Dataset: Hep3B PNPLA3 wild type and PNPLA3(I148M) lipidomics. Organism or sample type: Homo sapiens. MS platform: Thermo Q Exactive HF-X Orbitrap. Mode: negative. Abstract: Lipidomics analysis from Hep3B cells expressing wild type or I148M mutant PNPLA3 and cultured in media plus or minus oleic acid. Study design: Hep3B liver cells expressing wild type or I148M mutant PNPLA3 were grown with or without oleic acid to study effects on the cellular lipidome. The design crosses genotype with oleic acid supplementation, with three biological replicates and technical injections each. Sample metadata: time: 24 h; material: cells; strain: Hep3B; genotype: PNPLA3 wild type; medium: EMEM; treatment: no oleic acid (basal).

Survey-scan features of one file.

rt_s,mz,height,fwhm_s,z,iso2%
723,736.5513,9.9e4,16,-,-
723,483.4419,9.3e4,63,-,-
723,1478.8734,9.1e4,4,1,-
723,896.4943,8.5e4,5,-,-
723,879.5160,7.8e4,6,-,-
723,211.0972,4.8e4,7,-,-
724,511.4731,6.0e4,26,-,-
724,474.2860,5.6e4,24,-,-
725,836.5830,1.2e5,14,-,-
725,729.4908,5.1e4,7,-,-
725,964.5503,9.5e4,10,-,-
725,698.5140,7.0e4,8,-,-
726,825.6345,2.8e5,10,1,21
726,848.5445,2.1e5,11,-,-
726,796.5118,1.7e5,12,1,-
726,425.4002,1.5e5,67,-,-
726,212.9988,3.6e4,10,-,-
727,757.6469,2.7e5,11,1,-
727,867.5956,2.3e5,17,-,-
727,908.5635,6.7e4,12,-,-
727,227.0922,5.1e4,30,-,-
728,249.9779,1.3e5,45,-,-
728,575.4821,1.2e5,8,-,-
728,846.5284,1.1e5,8,-,-
728,242.1760,5.8e4,14,-,-
728,1499.0882,4.7e4,7,-,-
729,608.5067,6.7e4,5,-,-
729,621.5214,5.5e4,8,-,-
729,650.1915,4.3e4,5,-,-
730,668.5477,2.8e5,8,1,-
730,1275.7943,1.7e5,6,1,-
730,882.4827,1.2e5,6,1,-
730,888.4981,1.2e5,7,1,-
730,582.2507,8.9e4,6,2,-
730,586.6301,7.4e4,6,-,-
730,578.4338,7.1e4,7,-,-
730,651.4682,6.2e4,5,-,-
730,816.5124,5.6e4,5,-,-
730,711.6528,5.1e4,16,-,-
731,696.4881,2.1e5,7,1,-
731,1122.7158,1.1e5,8,1,-
731,934.6483,9.2e4,8,1,-
731,495.4785,8.5e4,54,-,-
731,860.5916,8.4e4,26,1,-
731,236.9297,6.8e4,19,-,-
731,499.4354,6.8e4,27,-,-
731,462.3226,5.5e4,15,-,-
731,523.5096,5.1e4,18,-,-
731,1290.0347,5.0e4,6,-,-
731,788.5901,5.0e4,7,-,-
731,744.5975,4.6e4,13,-,-
731,297.2436,4.3e4,19,-,-
731,796.6370,4.3e4,9,-,-
731,315.2538,4.0e4,16,-,-
732,719.5859,8.2e4,29,-,-
732,650.5614,7.6e4,6,-,-
732,727.6008,5.1e4,17,-,-
732,839.6144,4.4e4,8,-,-
732,894.5476,3.9e4,19,-,-
732,762.5996,2.5e5,23,1,-
732,735.5811,2.1e5,17,-,-
732,737.6782,1.2e5,8,1,-
732,638.4984,1.1e5,5,-,-
732,805.6657,8.5e4,8,-,-
732,310.9310,6.3e4,20,-,-
732,950.4702,5.0e4,6,-,-
732,302.8301,4.2e4,12,-,-
732,312.1720,4.0e4,16,-,-
732,204.9399,3.8e4,19,-,-
733,214.1346,1.5e5,66,-,-
733,570.5104,1.3e5,6,1,-
733,484.9999,9.4e4,36,-,-
733,221.1544,7.8e4,23,-,-
733,715.6126,7.5e4,33,-,-
733,930.6236,6.8e4,15,1,-
733,791.5988,4.0e4,8,-,-
733,596.5265,3.8e4,7,-,-
734,880.5320,2.5e5,12,-,-
734,859.5894,1.1e5,16,-,-
734,805.8359,6.6e4,7,-,-
734,819.3390,6.4e4,6,-,-
734,1559.1089,5.4e4,5,-,-
734,1627.0979,5.3e4,6,-,-
734,216.8793,4.0e4,16,-,-
734,203.1412,3.9e4,11,-,-
735,248.9728,2.0e5,63,-,-
735,896.4993,1.9e5,10,1,-
735,206.9723,1.0e5,36,-,-
735,742.6319,8.0e4,31,-,-
735,965.4897,7.5e4,8,-,-
735,725.5131,7.2e4,6,-,-
735,948.5134,6.2e4,7,-,-
735,1038.4893,6.2e4,13,-,-
735,426.4036,5.6e4,20,-,-
735,813.4602,4.6e4,8,-,-
735,704.5172,4.5e4,5,-,-
735,203.1360,3.9e4,8,-,-
735,811.6206,3.4e4,12,-,-
736,902.5145,2.5e5,13,1,29
736,875.5658,2.1e5,11,1,24
